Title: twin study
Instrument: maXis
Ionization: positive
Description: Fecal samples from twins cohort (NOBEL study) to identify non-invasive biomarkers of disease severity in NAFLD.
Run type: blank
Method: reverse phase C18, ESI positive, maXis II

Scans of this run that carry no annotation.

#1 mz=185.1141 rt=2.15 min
98.060 [68]; 100.928 [45]; 111.079 [37]; 112.970 [55]; 114.956 [71]; 116.970 [61]; 123.112 [45]; 132.969 [68]; 133.977 [55]; 136.969 [62]; 148.960 [52]; 153.006 [62]; 156.972 [37]; 161.968 [37]; 162.010 [78]; 163.987 [57]; 166.043 [46]; 172.035 [41]; 178.977 [39]; 181.030 [208]; 181.949 [80]; 185.114 [1000]

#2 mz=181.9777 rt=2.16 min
74.961 [85]; 87.951 [77]; 90.946 [335]; 91.945 [88]; 97.967 [104]; 98.973 [127]; 106.943 [108]; 108.959 [250]; 113.964 [161]; 114.964 [85]; 130.965 [81]; 131.973 [584]; 139.928 [142]; 141.918 [127]; 141.957 [246]; 142.963 [81]; 158.975 [158]; 159.929 [104]; 159.966 [1000]; 163.151 [85]; 175.982 [123]; 177.977 [446]

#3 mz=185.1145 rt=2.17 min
93.074 [92]; 98.974 [125]; 100.962 [140]; 109.066 [118]; 114.966 [118]; 116.971 [284]; 117.978 [114]; 127.043 [125]; 129.993 [92]; 131.971 [118]; 132.974 [89]; 133.974 [170]; 135.971 [92]; 144.068 [78]; 146.023 [140]; 146.979 [103]; 148.952 [81]; 162.034 [85]; 163.940 [74]; 164.036 [96]; 181.023 [255]; 185.115 [1000]

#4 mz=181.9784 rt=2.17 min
81.070 [78]; 88.930 [73]; 90.950 [94]; 96.083 [65]; 106.955 [86]; 107.048 [59]; 111.043 [126]; 113.961 [234]; 116.988 [83]; 130.960 [83]; 131.971 [231]; 139.933 [121]; 140.983 [59]; 141.966 [91]; 149.968 [65]; 151.967 [75]; 153.004 [65]; 158.966 [65]; 159.967 [1000]; 162.949 [94]; 177.982 [255]; 181.982 [156]

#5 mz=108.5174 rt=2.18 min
86.008 [832]; 87.004 [1000]; 95.011 [630]; 96.009 [789]; 98.952 [159]; 99.943 [144]; 104.018 [106]; 105.014 [130]

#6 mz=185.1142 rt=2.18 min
82.024 [89]; 84.958 [73]; 96.972 [60]; 98.971 [144]; 102.969 [113]; 108.953 [55]; 116.968 [81]; 117.958 [65]; 126.088 [55]; 132.962 [65]; 133.976 [113]; 139.017 [60]; 141.013 [55]; 145.014 [63]; 148.947 [89]; 157.930 [65]; 157.988 [73]; 160.977 [73]; 162.992 [60]; 163.989 [68]; 181.029 [254]; 185.113 [1000]

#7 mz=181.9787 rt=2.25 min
74.952 [127]; 88.936 [50]; 90.947 [47]; 97.972 [52]; 103.943 [95]; 107.952 [60]; 112.956 [132]; 113.963 [137]; 115.974 [72]; 116.987 [75]; 130.957 [52]; 131.971 [87]; 134.997 [55]; 139.926 [75]; 140.946 [52]; 141.919 [127]; 141.959 [70]; 148.981 [45]; 159.969 [1000]; 164.100 [77]; 177.979 [197]; 181.975 [107]

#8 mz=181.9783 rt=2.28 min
90.948 [144]; 102.094 [155]; 106.940 [100]; 108.953 [103]; 113.961 [166]; 123.015 [89]; 131.037 [96]; 131.972 [594]; 132.979 [89]; 140.078 [114]; 141.958 [188]; 148.979 [122]; 149.983 [96]; 150.952 [136]; 157.931 [136]; 159.967 [1000]; 164.130 [107]; 174.984 [96]; 175.953 [111]; 176.982 [218]; 177.977 [505]; 179.054 [140]

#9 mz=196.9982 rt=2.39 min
106.951 [53]; 111.983 [177]; 129.996 [56]; 130.998 [67]; 131.975 [70]; 132.955 [171]; 139.968 [64]; 148.978 [115]; 150.091 [62]; 150.965 [204]; 155.976 [123]; 157.977 [39]; 168.978 [185]; 170.106 [70]; 171.960 [81]; 173.983 [1000]; 174.036 [109]; 174.984 [101]; 175.987 [157]; 191.111 [90]; 191.996 [50]; 192.990 [45]

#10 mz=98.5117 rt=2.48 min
87.005 [579]; 87.093 [36]; 88.026 [24]; 90.952 [48]; 96.009 [1000]; 97.009 [82]

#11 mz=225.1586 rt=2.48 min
105.073 [138]; 107.957 [85]; 116.984 [88]; 124.962 [92]; 131.995 [99]; 137.013 [102]; 154.941 [78]; 159.952 [113]; 162.007 [148]; 163.974 [74]; 171.971 [88]; 172.055 [134]; 177.980 [95]; 179.940 [102]; 182.975 [74]; 183.029 [99]; 183.973 [141]; 200.966 [78]; 203.937 [99]; 216.081 [95]; 219.989 [81]; 225.160 [1000]

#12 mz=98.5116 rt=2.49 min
85.022 [33]; 86.004 [42]; 87.005 [459]; 90.944 [25]; 95.011 [30]; 96.009 [1000]; 97.005 [50]

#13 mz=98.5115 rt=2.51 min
87.004 [800]; 89.002 [25]; 90.039 [36]; 95.011 [30]; 95.034 [37]; 96.009 [1000]; 97.006 [24]

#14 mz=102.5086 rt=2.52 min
80.930 [67]; 88.022 [1000]; 90.018 [194]; 90.997 [87]; 92.001 [206]; 97.029 [298]; 98.030 [127]; 100.005 [214]; 101.004 [151]

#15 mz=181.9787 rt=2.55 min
90.947 [141]; 96.963 [141]; 111.047 [100]; 113.963 [226]; 114.970 [100]; 124.950 [137]; 125.961 [337]; 127.022 [104]; 131.976 [189]; 135.946 [104]; 139.924 [104]; 140.019 [100]; 141.965 [141]; 148.981 [222]; 157.933 [100]; 158.972 [185]; 159.930 [163]; 159.969 [1000]; 163.036 [119]; 163.974 [122]; 177.979 [285]; 181.981 [307]

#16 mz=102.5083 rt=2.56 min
79.018 [382]; 85.027 [141]; 88.023 [1000]; 90.017 [58]; 91.001 [361]; 91.999 [88]; 93.879 [64]; 97.028 [761]; 100.006 [398]

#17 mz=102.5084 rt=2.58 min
79.019 [253]; 80.937 [77]; 84.080 [73]; 88.023 [1000]; 91.000 [361]; 93.003 [75]; 97.028 [843]; 100.006 [286]; 101.000 [54]

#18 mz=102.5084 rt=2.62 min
79.018 [171]; 85.031 [47]; 86.991 [42]; 88.023 [1000]; 89.020 [30]; 91.000 [377]; 91.042 [30]; 91.996 [71]; 93.952 [30]; 97.030 [306]; 97.114 [58]; 99.009 [90]; 100.006 [483]; 101.008 [58]

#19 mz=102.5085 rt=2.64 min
75.992 [43]; 79.022 [76]; 85.027 [61]; 88.022 [873]; 90.960 [66]; 90.976 [45]; 91.000 [404]; 91.999 [53]; 97.027 [1000]; 97.956 [47]; 98.028 [94]; 100.005 [199]; 101.007 [146]

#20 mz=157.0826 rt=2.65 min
90.946 [79]; 95.880 [122]; 98.982 [89]; 98.987 [126]; 106.990 [79]; 108.956 [65]; 111.980 [285]; 121.968 [61]; 132.934 [89]; 132.956 [299]; 135.981 [89]; 145.036 [140]; 146.953 [103]; 148.952 [89]; 150.968 [1000]; 152.142 [131]; 157.081 [734]

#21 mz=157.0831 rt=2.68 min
92.053 [116]; 95.049 [108]; 98.058 [116]; 98.968 [112]; 109.041 [151]; 111.955 [91]; 111.982 [103]; 116.988 [112]; 125.002 [86]; 130.996 [86]; 131.969 [121]; 132.958 [336]; 133.975 [121]; 134.998 [86]; 135.981 [116]; 139.923 [47]; 146.963 [69]; 150.968 [1000]; 157.086 [142]

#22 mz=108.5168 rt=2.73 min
82.994 [80]; 86.010 [140]; 87.004 [1000]; 87.029 [85]; 87.120 [72]; 89.936 [36]; 89.961 [83]; 95.010 [367]; 95.926 [31]; 96.009 [894]; 96.074 [34]; 98.010 [36]; 98.949 [147]; 105.014 [258]

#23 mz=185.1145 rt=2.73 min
75.929 [53]; 82.949 [46]; 83.086 [59]; 114.955 [64]; 116.982 [68]; 121.010 [48]; 131.959 [53]; 135.001 [53]; 139.111 [51]; 144.948 [59]; 148.966 [160]; 156.865 [59]; 161.061 [73]; 162.005 [55]; 162.991 [70]; 165.961 [70]; 176.019 [48]; 179.987 [57]; 180.974 [57]; 181.029 [59]; 182.085 [81]; 185.113 [1000]

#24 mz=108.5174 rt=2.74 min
77.995 [177]; 86.004 [383]; 87.005 [1000]; 87.057 [83]; 90.902 [58]; 90.943 [134]; 95.012 [433]; 96.009 [408]; 98.946 [126]

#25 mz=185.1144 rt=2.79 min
82.947 [80]; 95.089 [71]; 102.891 [83]; 111.100 [59]; 115.963 [104]; 131.975 [104]; 132.962 [56]; 134.991 [68]; 142.034 [65]; 144.024 [68]; 148.958 [74]; 154.025 [104]; 154.068 [65]; 158.013 [56]; 160.971 [83]; 161.962 [77]; 162.922 [107]; 162.941 [95]; 163.016 [77]; 167.143 [89]; 179.991 [71]; 185.113 [1000]

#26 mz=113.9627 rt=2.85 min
81.994 [71]; 90.947 [356]; 91.001 [1000]; 91.999 [386]; 93.938 [22]; 100.005 [483]; 100.942 [93]; 101.002 [336]; 104.006 [24]; 108.962 [33]; 109.014 [53]; 110.012 [56]; 113.962 [191]

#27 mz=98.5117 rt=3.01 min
78.003 [35]; 86.005 [42]; 87.004 [361]; 88.003 [28]; 88.022 [54]; 90.949 [43]; 95.012 [41]; 96.009 [1000]; 97.011 [60]

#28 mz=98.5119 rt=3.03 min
80.936 [29]; 86.007 [33]; 87.004 [621]; 88.006 [24]; 90.949 [31]; 96.009 [1000]; 97.007 [86]

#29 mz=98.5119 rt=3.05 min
78.003 [30]; 87.004 [500]; 88.005 [25]; 93.041 [26]; 95.014 [62]; 96.009 [1000]; 97.011 [118]

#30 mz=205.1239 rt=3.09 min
78.950 [131]; 83.046 [62]; 105.024 [71]; 119.978 [89]; 121.976 [149]; 123.962 [134]; 140.949 [305]; 144.993 [56]; 158.960 [265]; 159.967 [56]; 160.959 [87]; 161.067 [69]; 163.969 [292]; 164.959 [65]; 171.029 [60]; 172.094 [67]; 176.971 [60]; 181.846 [69]; 181.978 [1000]; 182.978 [85]; 183.980 [174]; 205.126 [432]
